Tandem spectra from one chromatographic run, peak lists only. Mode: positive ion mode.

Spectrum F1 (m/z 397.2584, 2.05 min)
81.023, 894
85.017, 768
92.012, 626
94.016, 999
105.024, 549
107.036, 448
108.033, 637
110.009, 574
134.050, 910
163.064, 656
171.062, 453
179.040, 814
256.076, 496
309.141, 878

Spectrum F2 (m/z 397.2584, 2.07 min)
68.005, 304
76.996, 394
81.023, 405
85.020, 411
98.018, 294
134.040, 354
137.044, 413
140.016, 361
165.017, 350
179.044, 999
180.048, 426
190.025, 226
309.155, 557
379.188, 212

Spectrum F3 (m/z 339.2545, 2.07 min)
55.014, 512
69.027, 506
71.005, 238
81.025, 592
91.007, 693
93.023, 999
95.037, 478
105.021, 512
107.036, 237
109.050, 376
119.037, 258
121.051, 635
135.065, 366
147.065, 273

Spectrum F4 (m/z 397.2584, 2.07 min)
81.024, 534
93.021, 658
100.004, 660
105.017, 526
108.976, 381
123.025, 421
134.044, 521
151.061, 614
154.008, 799
179.039, 999
264.797, 480
278.106, 502
322.166, 558
328.126, 513

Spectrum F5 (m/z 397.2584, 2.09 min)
60.003, 719
67.008, 453
93.021, 408
123.028, 391
132.035, 483
133.050, 587
134.043, 660
165.013, 366
179.043, 999
180.051, 585
193.022, 468
274.084, 318
309.152, 322
382.229, 484

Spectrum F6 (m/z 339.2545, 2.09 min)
56.993, 229
67.011, 216
69.027, 173
71.005, 219
81.024, 464
91.006, 286
93.023, 999
95.039, 283
105.020, 623
107.035, 357
109.051, 235
119.034, 404
121.051, 314
147.064, 265

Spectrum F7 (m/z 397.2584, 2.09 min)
71.007, 441
95.008, 534
96.980, 357
105.018, 634
107.035, 556
109.053, 717
113.986, 399
120.038, 298
121.014, 325
175.092, 418
179.131, 273
180.049, 715
190.064, 506
309.154, 999

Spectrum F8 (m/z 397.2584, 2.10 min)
55.013, 388
58.023, 632
76.995, 352
87.992, 436
92.008, 494
93.020, 458
95.038, 409
133.046, 513
175.091, 629
179.043, 999
180.045, 398
223.100, 400
255.103, 501
309.149, 715

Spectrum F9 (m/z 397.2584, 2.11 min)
70.021, 597
81.022, 504
101.009, 779
110.008, 483
110.977, 570
122.046, 607
126.989, 538
134.043, 484
146.049, 821
149.039, 549
150.999, 448
169.044, 477
179.045, 999
180.047, 789

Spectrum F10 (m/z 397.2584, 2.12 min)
57.994, 224
67.012, 270
81.029, 222
93.022, 394
95.035, 310
113.979, 268
121.041, 482
138.983, 332
164.942, 223
212.058, 283
309.151, 999
310.148, 338
379.204, 269
380.190, 216

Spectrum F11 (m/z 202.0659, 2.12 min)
53.996, 250
56.010, 157
58.953, 306
68.008, 904
79.007, 183
80.999, 492
82.007, 235
83.015, 245
85.959, 194
91.006, 305
95.011, 202
112.968, 196
126.982, 999
127.989, 330

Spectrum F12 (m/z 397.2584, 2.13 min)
70.022, 744
85.017, 489
94.017, 656
95.039, 566
98.992, 497
105.023, 637
151.065, 473
151.998, 391
201.071, 629
221.077, 403
230.037, 350
292.137, 502
309.147, 896
310.149, 999

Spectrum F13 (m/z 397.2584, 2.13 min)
58.023, 399
109.020, 716
119.034, 866
123.068, 336
133.046, 311
150.084, 375
177.045, 590
187.095, 322
204.022, 647
212.068, 476
232.088, 445
273.118, 999
309.152, 697
379.196, 620

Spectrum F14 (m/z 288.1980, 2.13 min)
55.013, 74
57.029, 253
67.011, 216
68.016, 56
69.026, 116
79.009, 88
81.025, 513
93.022, 101
95.038, 999
96.040, 89
106.016, 101
107.024, 74
110.051, 66
152.018, 201

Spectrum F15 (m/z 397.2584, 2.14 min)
55.012, 391
58.997, 205
72.045, 491
91.006, 486
126.006, 434
134.039, 697
145.011, 591
151.091, 316
172.070, 221
192.959, 228
207.114, 399
309.147, 999
310.149, 360
379.199, 338

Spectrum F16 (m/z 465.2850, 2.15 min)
131.035, 110
282.141, 89
373.188, 116
385.215, 101
391.195, 571
392.198, 266
393.204, 81
403.232, 999
404.232, 426
405.247, 83
429.204, 92
447.225, 361
448.231, 126
448.248, 94

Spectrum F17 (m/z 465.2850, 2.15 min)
131.032, 142
234.106, 90
373.181, 155
385.222, 111
387.193, 110
391.193, 544
392.205, 140
393.198, 89
403.233, 999
404.236, 594
405.235, 175
447.225, 396
448.230, 286
449.229, 79

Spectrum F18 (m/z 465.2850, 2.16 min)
97.053, 54
111.029, 118
112.027, 82
187.054, 59
206.062, 66
373.181, 68
391.193, 573
392.198, 119
403.231, 999
404.238, 315
405.241, 223
447.226, 241
448.230, 80
449.250, 59

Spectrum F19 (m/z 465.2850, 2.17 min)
139.021, 146
205.064, 81
290.000, 95
385.219, 107
391.194, 265
392.207, 117
403.231, 999
404.232, 579
405.249, 112
421.236, 93
429.214, 95
447.227, 510
448.226, 157
449.230, 115

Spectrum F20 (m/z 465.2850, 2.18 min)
205.063, 166
251.075, 90
371.203, 66
373.187, 165
374.170, 121
385.224, 67
391.196, 661
392.194, 404
393.212, 66
403.233, 999
404.237, 278
405.243, 105
447.229, 503
448.229, 231

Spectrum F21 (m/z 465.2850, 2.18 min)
105.019, 104
203.051, 115
373.181, 169
385.227, 391
391.198, 714
392.197, 249
393.208, 189
403.233, 999
404.234, 391
405.243, 161
419.227, 140
447.228, 764
448.234, 125
449.242, 168

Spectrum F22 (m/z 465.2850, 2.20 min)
69.025, 83
162.081, 70
190.001, 81
316.075, 70
385.218, 127
391.194, 321
391.242, 105
392.196, 159
403.233, 999
404.235, 322
405.249, 127
447.232, 237
448.220, 73
448.241, 109

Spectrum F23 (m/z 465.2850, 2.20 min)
147.068, 83
216.101, 56
373.182, 67
374.178, 56
391.194, 433
392.190, 138
393.202, 58
403.233, 999
404.238, 257
420.219, 56
421.241, 74
429.225, 54
447.225, 487
448.230, 145

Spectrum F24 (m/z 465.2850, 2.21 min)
121.053, 99
133.014, 64
209.042, 71
375.199, 68
385.216, 187
387.219, 70
391.193, 930
392.200, 159
403.232, 999
404.233, 303
405.243, 305
419.229, 120
447.225, 305
448.225, 125

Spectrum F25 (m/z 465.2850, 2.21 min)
157.035, 49
205.061, 64
279.096, 73
373.190, 55
385.217, 72
391.195, 373
392.201, 84
393.210, 76
403.233, 999
404.240, 185
405.231, 67
405.247, 60
447.228, 352
448.226, 107

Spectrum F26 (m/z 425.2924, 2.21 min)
68.990, 551
69.027, 716
85.018, 378
91.006, 358
93.023, 713
95.037, 760
107.037, 616
109.052, 999
121.052, 670
135.065, 844
145.048, 397
147.065, 358
163.058, 395
175.093, 459

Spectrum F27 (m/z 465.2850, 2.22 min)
55.014, 115
94.019, 42
107.035, 45
207.032, 94
385.222, 145
391.200, 293
392.195, 174
403.232, 999
404.237, 285
405.245, 127
406.251, 46
429.214, 71
447.224, 266
448.235, 93

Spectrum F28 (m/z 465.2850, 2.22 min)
123.029, 74
123.065, 89
241.025, 73
385.230, 88
386.217, 75
391.193, 886
392.194, 116
392.211, 134
393.209, 69
403.234, 999
404.232, 223
405.243, 180
420.225, 100
447.228, 278

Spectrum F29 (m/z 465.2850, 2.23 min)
133.055, 67
179.970, 71
199.056, 90
293.122, 73
335.136, 75
375.175, 72
391.197, 669
392.195, 76
403.232, 999
404.234, 298
421.242, 65
447.221, 428
448.230, 123
450.261, 85

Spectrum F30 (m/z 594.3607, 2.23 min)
69.027, 232
81.023, 56
93.025, 75
95.038, 59
107.035, 79
123.066, 56
127.991, 101
135.067, 61
140.996, 148
149.044, 52
184.982, 66
202.011, 999
203.011, 109
204.008, 107

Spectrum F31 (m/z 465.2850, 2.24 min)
123.035, 177
181.072, 105
211.063, 114
312.213, 104
331.169, 110
386.215, 238
391.195, 643
392.206, 145
393.211, 257
403.232, 999
404.245, 373
419.227, 120
447.223, 284
448.228, 269

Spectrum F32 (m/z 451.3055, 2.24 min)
81.026, 334
93.023, 439
107.036, 451
124.982, 327
144.987, 342
176.093, 374
204.117, 330
323.165, 640
324.173, 329
377.221, 378
389.246, 999
423.222, 370
433.246, 739
434.249, 483

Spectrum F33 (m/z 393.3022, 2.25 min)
55.014, 326
69.027, 298
71.004, 160
79.007, 136
81.024, 626
85.018, 151
93.022, 999
95.037, 581
107.037, 578
109.051, 341
119.034, 382
133.049, 130
135.064, 306
159.062, 180

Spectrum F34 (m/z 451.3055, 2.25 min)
56.992, 599
85.037, 601
95.038, 999
178.054, 874
259.050, 874
270.125, 648
341.196, 671
342.176, 586
342.199, 528
344.198, 817
371.242, 663
377.232, 542
433.204, 526
433.243, 534

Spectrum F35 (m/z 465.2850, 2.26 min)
111.040, 133
151.061, 109
277.118, 150
317.121, 127
373.180, 135
385.214, 118
391.199, 805
392.202, 350
403.232, 999
404.233, 367
405.244, 325
406.256, 178
447.219, 708
448.224, 208

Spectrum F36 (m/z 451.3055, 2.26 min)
74.018, 495
121.015, 564
128.020, 783
146.019, 410
151.018, 680
157.030, 497
174.081, 494
177.055, 432
181.071, 494
199.074, 429
341.204, 507
371.246, 502
433.241, 999
434.249, 739

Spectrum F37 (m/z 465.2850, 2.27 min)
81.026, 160
97.056, 154
111.033, 119
373.183, 204
391.196, 858
392.209, 297
393.203, 126
394.212, 126
403.234, 999
404.236, 516
419.232, 118
447.220, 416
448.229, 183
449.238, 233

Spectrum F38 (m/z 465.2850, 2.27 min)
83.015, 140
119.033, 242
135.060, 141
193.051, 267
214.047, 179
228.099, 195
391.196, 741
392.202, 227
403.235, 999
404.232, 569
405.251, 210
447.225, 268
447.253, 178
449.238, 141

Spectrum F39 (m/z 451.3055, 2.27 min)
93.023, 926
109.049, 510
123.035, 919
157.048, 999
204.120, 494
208.028, 382
243.155, 389
284.106, 357
341.178, 796
344.204, 349
359.198, 470
390.247, 609
433.203, 422
433.240, 569

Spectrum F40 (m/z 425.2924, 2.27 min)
69.026, 196
81.024, 357
85.022, 172
93.022, 476
97.018, 225
107.037, 989
109.052, 999
111.033, 200
121.049, 296
123.066, 213
133.049, 395
135.062, 298
147.062, 336
175.096, 165

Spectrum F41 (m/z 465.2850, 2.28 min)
104.055, 284
107.036, 287
223.063, 295
295.153, 321
385.216, 345
391.201, 999
392.190, 586
393.210, 471
403.233, 972
404.228, 554
405.236, 751
405.253, 560
447.227, 425
449.236, 377

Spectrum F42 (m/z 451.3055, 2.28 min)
72.033, 294
93.023, 478
105.019, 309
107.036, 246
116.059, 276
121.051, 254
123.032, 567
133.046, 249
134.042, 366
135.036, 251
179.121, 241
202.102, 466
204.120, 999
344.208, 274

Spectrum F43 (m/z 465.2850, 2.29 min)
55.013, 201
93.023, 202
107.036, 202
147.061, 203
373.177, 205
391.194, 737
393.203, 278
403.232, 999
404.234, 306
405.238, 590
405.261, 307
429.210, 245
447.221, 465
448.237, 269

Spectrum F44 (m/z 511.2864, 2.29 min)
69.027, 206
93.022, 66
95.039, 62
107.036, 42
111.065, 38
121.051, 72
126.981, 157
135.065, 93
148.047, 54
149.045, 41
172.985, 999
173.986, 144
174.982, 68
344.202, 54

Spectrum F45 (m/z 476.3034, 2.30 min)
81.025, 228
85.020, 312
88.029, 124
93.023, 625
95.039, 446
105.021, 708
121.013, 180
123.030, 999
124.033, 131
133.050, 592
141.038, 723
151.059, 237
161.045, 138
179.053, 298

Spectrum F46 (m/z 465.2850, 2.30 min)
84.032, 244
96.018, 192
123.030, 211
124.967, 196
131.022, 199
176.085, 205
194.064, 203
392.196, 271
403.233, 999
404.235, 428
405.243, 354
447.224, 743
447.290, 237
448.232, 189

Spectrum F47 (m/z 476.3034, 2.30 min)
81.022, 254
85.020, 179
93.022, 159
95.037, 279
105.019, 999
107.035, 233
123.029, 856
123.065, 185
133.050, 706
141.037, 464
142.039, 134
151.057, 287
161.041, 237
179.050, 253

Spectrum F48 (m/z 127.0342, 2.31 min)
49.976, 52
50.984, 95
56.009, 999
57.949, 142
58.955, 144
59.949, 34
61.944, 44
62.983, 90
66.001, 51
67.991, 48
68.939, 122
78.002, 148
85.959, 114

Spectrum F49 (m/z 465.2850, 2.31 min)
81.023, 341
93.023, 197
116.027, 201
149.041, 225
150.074, 251
169.049, 277
198.036, 223
237.149, 208
385.228, 294
391.191, 999
403.229, 667
404.232, 343
447.222, 377
448.233, 292

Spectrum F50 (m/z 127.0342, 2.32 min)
55.000, 146
56.008, 999
57.011, 233
59.950, 390
61.971, 120
66.984, 365
67.992, 168
68.935, 307
75.983, 116
76.992, 272
78.004, 221
83.997, 273
85.961, 156
111.957, 43

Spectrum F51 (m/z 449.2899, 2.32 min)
85.018, 275
93.027, 505
96.042, 288
105.020, 276
183.978, 418
189.064, 241
198.060, 314
214.102, 297
357.183, 392
369.224, 589
387.236, 999
431.231, 673
432.229, 384
434.184, 247

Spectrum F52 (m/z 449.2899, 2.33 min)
70.022, 295
101.021, 289
150.042, 258
162.998, 247
177.019, 250
210.023, 504
236.079, 327
357.189, 514
369.223, 358
375.202, 618
387.234, 999
388.239, 688
431.223, 834
432.237, 356

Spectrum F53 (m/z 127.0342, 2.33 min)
56.010, 999
57.006, 95
57.016, 38
57.893, 53
66.986, 27
68.935, 160
70.951, 154
78.004, 67
84.938, 27
98.032, 31
101.995, 38
115.003, 160

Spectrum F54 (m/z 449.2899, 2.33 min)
95.038, 338
119.034, 761
177.021, 333
178.022, 309
259.103, 444
357.185, 462
358.184, 310
369.231, 386
370.228, 370
371.233, 480
375.195, 525
387.240, 999
413.223, 339
431.235, 939

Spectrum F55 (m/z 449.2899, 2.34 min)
60.042, 386
111.030, 416
124.024, 382
160.057, 357
168.024, 212
253.098, 363
357.185, 299
359.187, 201
369.222, 361
375.202, 478
387.244, 999
388.251, 329
431.231, 834
432.229, 663

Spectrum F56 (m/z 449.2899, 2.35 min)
81.020, 557
157.031, 741
197.065, 622
206.138, 455
245.080, 544
253.088, 389
319.160, 496
369.237, 380
370.235, 561
375.199, 875
387.240, 999
413.212, 768
431.231, 510
432.227, 320

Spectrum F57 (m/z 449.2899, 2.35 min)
81.023, 527
93.020, 532
130.039, 461
210.033, 321
316.154, 599
358.183, 513
369.226, 518
375.198, 329
376.253, 282
387.245, 434
389.249, 366
413.220, 999
431.227, 958
432.231, 385

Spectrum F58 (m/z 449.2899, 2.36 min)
101.017, 292
123.033, 271
131.032, 490
136.995, 314
202.070, 336
223.112, 283
357.181, 312
375.195, 819
387.236, 659
387.259, 435
388.254, 317
413.215, 308
431.224, 999
432.226, 467

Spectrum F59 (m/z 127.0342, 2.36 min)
51.979, 89
56.009, 999
57.003, 38
59.018, 32
68.934, 125

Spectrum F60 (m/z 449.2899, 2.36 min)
67.014, 481
79.977, 401
97.038, 347
109.053, 372
128.017, 292
369.225, 568
375.206, 494
387.234, 965
388.234, 711
413.216, 492
414.225, 400
431.167, 368
431.230, 999
432.234, 901

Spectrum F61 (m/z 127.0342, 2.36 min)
55.013, 279
56.009, 999
57.004, 149
58.952, 144
73.971, 144
84.032, 115
112.947, 100
115.004, 35

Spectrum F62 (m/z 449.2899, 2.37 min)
60.000, 211
69.026, 415
123.031, 246
339.155, 202
357.184, 234
369.222, 362
375.201, 602
376.200, 758
387.235, 701
388.234, 330
413.208, 226
414.214, 243
431.230, 999
434.234, 340

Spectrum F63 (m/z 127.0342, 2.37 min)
56.010, 999
58.953, 115
59.951, 108
68.936, 488
70.948, 207
73.971, 110
76.993, 220
101.994, 99
115.001, 229

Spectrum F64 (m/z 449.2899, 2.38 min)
81.026, 174
95.038, 326
121.015, 174
137.971, 204
179.013, 165
369.224, 182
375.203, 384
376.196, 285
385.210, 282
387.234, 585
388.246, 179
388.262, 175
431.228, 999
432.238, 292

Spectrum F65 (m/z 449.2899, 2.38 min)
111.070, 129
166.006, 156
181.070, 145
229.091, 155
291.100, 225
357.189, 191
358.185, 259
369.223, 273
375.197, 465
377.206, 149
387.236, 999
388.238, 291
413.228, 189
431.231, 660

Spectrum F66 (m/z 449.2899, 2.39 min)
56.992, 299
93.994, 138
99.031, 255
122.973, 174
150.014, 225
158.025, 149
357.177, 184
369.223, 183
375.197, 999
376.201, 266
387.235, 997
388.233, 358
431.225, 824
432.239, 246

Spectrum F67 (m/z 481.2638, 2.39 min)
93.992, 150
124.953, 184
140.994, 172
141.037, 205
203.045, 170
221.005, 191
277.086, 366
301.155, 179
349.150, 180
415.227, 215
419.212, 344
463.201, 999
464.206, 337
481.268, 347

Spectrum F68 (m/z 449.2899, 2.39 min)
69.028, 190
105.020, 240
135.062, 193
182.006, 193
277.076, 237
339.170, 271
370.224, 223
375.202, 478
385.222, 264
387.235, 421
388.234, 175
413.215, 166
431.229, 999
432.231, 318

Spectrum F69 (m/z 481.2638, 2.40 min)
124.946, 140
159.061, 149
166.006, 201
184.016, 252
238.006, 155
247.021, 154
277.035, 149
321.115, 171
393.224, 137
401.198, 148
415.231, 220
445.188, 136
463.210, 999
464.206, 460

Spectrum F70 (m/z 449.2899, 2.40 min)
80.008, 183
81.022, 155
95.038, 203
105.021, 175
172.983, 154
245.085, 203
329.168, 161
330.157, 177
369.229, 302
375.193, 555
387.236, 999
388.243, 171
431.227, 695
432.230, 332

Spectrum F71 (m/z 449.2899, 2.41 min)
69.026, 304
81.023, 230
177.098, 230
340.158, 316
353.194, 192
357.188, 320
369.183, 211
369.228, 265
375.196, 872
377.220, 186
387.235, 644
388.239, 178
414.221, 287
431.229, 999

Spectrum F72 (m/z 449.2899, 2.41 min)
109.052, 388
112.059, 460
135.065, 378
147.063, 634
189.108, 402
193.050, 549
247.091, 359
291.132, 329
369.235, 708
375.195, 673
387.234, 999
388.239, 573
431.225, 855
434.242, 543

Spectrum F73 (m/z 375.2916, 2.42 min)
55.015, 421
67.011, 302
69.027, 616
81.023, 502
93.022, 999
95.038, 769
107.036, 728
109.054, 489
119.035, 746
121.051, 505
133.047, 441
135.067, 291
147.064, 268
163.096, 326

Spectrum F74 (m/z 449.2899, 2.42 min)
81.023, 694
95.042, 627
107.036, 491
109.053, 357
113.061, 471
121.049, 400
123.031, 332
126.982, 445
369.231, 321
387.239, 699
388.253, 300
413.213, 326
431.226, 999
432.226, 550

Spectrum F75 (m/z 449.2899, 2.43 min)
54.976, 277
69.026, 275
81.015, 339
91.006, 404
107.037, 400
124.037, 300
126.980, 866
207.029, 265
357.189, 413
375.203, 304
387.245, 775
413.219, 561
431.228, 999
432.233, 692

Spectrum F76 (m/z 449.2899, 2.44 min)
93.020, 377
114.981, 609
126.979, 586
140.998, 297
172.983, 289
198.022, 390
198.995, 297
387.235, 668
388.242, 402
389.251, 334
413.217, 308
431.224, 999
432.234, 327
433.230, 359

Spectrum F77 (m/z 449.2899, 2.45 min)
54.977, 377
81.026, 323
95.040, 265
104.964, 293
258.097, 235
277.121, 247
283.105, 284
376.182, 220
377.212, 364
387.236, 443
389.252, 999
390.258, 505
431.228, 555
433.256, 233

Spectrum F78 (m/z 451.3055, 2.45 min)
95.040, 385
107.021, 586
109.023, 490
163.080, 282
189.053, 253
197.019, 278
207.045, 246
219.056, 272
377.208, 794
378.214, 241
389.251, 999
390.254, 273
433.234, 305
435.242, 246

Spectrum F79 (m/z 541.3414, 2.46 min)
68.005, 268
70.022, 284
133.051, 263
143.014, 276
150.039, 806
159.068, 318
177.062, 353
192.057, 631
204.082, 297
230.096, 327
479.254, 293
481.260, 356
482.246, 999
483.244, 343

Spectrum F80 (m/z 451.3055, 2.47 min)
60.002, 327
79.005, 277
107.036, 329
109.016, 289
110.022, 388
152.982, 261
179.026, 575
240.095, 221
247.099, 516
278.210, 250
283.030, 394
377.214, 452
389.249, 999
433.246, 298

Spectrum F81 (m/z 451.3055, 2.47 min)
81.023, 378
92.972, 371
95.040, 714
107.036, 379
123.064, 492
128.973, 369
160.990, 696
197.070, 652
259.137, 490
339.168, 407
358.173, 370
361.199, 313
389.251, 999
433.245, 503

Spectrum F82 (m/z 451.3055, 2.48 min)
107.040, 246
121.016, 290
147.031, 296
149.997, 197
161.039, 274
180.983, 157
235.058, 456
243.097, 180
251.064, 94
319.168, 201
378.195, 141
389.252, 999
390.259, 208
433.242, 642

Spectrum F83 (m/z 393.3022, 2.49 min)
55.013, 439
69.025, 330
81.025, 999
85.018, 576
93.022, 749
95.039, 659
97.015, 480
107.036, 941
109.052, 761
119.036, 510
121.049, 807
135.065, 626
147.064, 435
159.064, 327

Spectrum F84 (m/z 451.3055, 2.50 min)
96.041, 458
119.036, 238
141.042, 343
297.160, 239
371.230, 566
377.213, 233
377.234, 310
378.221, 265
389.256, 999
390.260, 992
390.409, 227
433.236, 406
433.256, 586
434.245, 766

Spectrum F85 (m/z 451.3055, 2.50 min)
55.013, 305
118.038, 217
135.068, 302
166.103, 310
173.042, 155
182.056, 201
193.065, 169
269.130, 146
343.189, 174
371.234, 130
389.251, 999
390.253, 380
434.243, 164
434.270, 170

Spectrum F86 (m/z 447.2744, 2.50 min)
95.036, 248
158.063, 224
357.189, 301
369.226, 238
373.184, 400
374.191, 448
385.221, 944
386.223, 444
387.233, 550
389.251, 338
413.211, 252
414.229, 269
429.211, 294
431.229, 999

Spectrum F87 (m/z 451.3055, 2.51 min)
105.024, 221
114.985, 190
121.048, 157
122.047, 235
123.064, 277
133.046, 184
361.181, 209
377.206, 142
378.228, 170
389.251, 999
390.252, 302
391.262, 220
415.224, 354
433.239, 274

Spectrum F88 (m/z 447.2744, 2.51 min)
81.024, 259
93.023, 363
95.038, 254
111.033, 381
227.132, 306
373.183, 742
374.191, 275
375.197, 263
377.207, 281
385.219, 999
386.224, 722
387.237, 827
431.242, 246
433.240, 281

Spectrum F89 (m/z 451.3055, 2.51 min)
95.035, 358
105.023, 370
109.053, 449
119.032, 207
124.949, 291
150.013, 168
177.109, 159
289.108, 446
371.238, 250
377.219, 333
389.251, 999
390.252, 175
433.243, 238
434.256, 163

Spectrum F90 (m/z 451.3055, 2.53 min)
73.037, 279
80.989, 320
123.024, 433
147.050, 236
206.032, 618
215.035, 260
263.132, 202
359.185, 230
377.211, 312
378.214, 213
389.251, 999
390.261, 345
433.256, 636
434.247, 267

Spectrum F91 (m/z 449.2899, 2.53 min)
60.000, 89
134.053, 103
153.002, 161
159.008, 108
168.023, 94
375.196, 121
377.212, 274
387.235, 167
388.243, 140
389.249, 999
390.250, 151
413.210, 98
431.215, 96
433.243, 196

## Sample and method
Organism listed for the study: Marine sponges, algae and tunicates
Study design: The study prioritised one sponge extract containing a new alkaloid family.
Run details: material: marine sponge n-BuOH extract; extract: n-BuOH partition of EtOH extract; method: UPLC-QTOF MS/MS, Agilent 6545
Title: Marine Specimens Lab
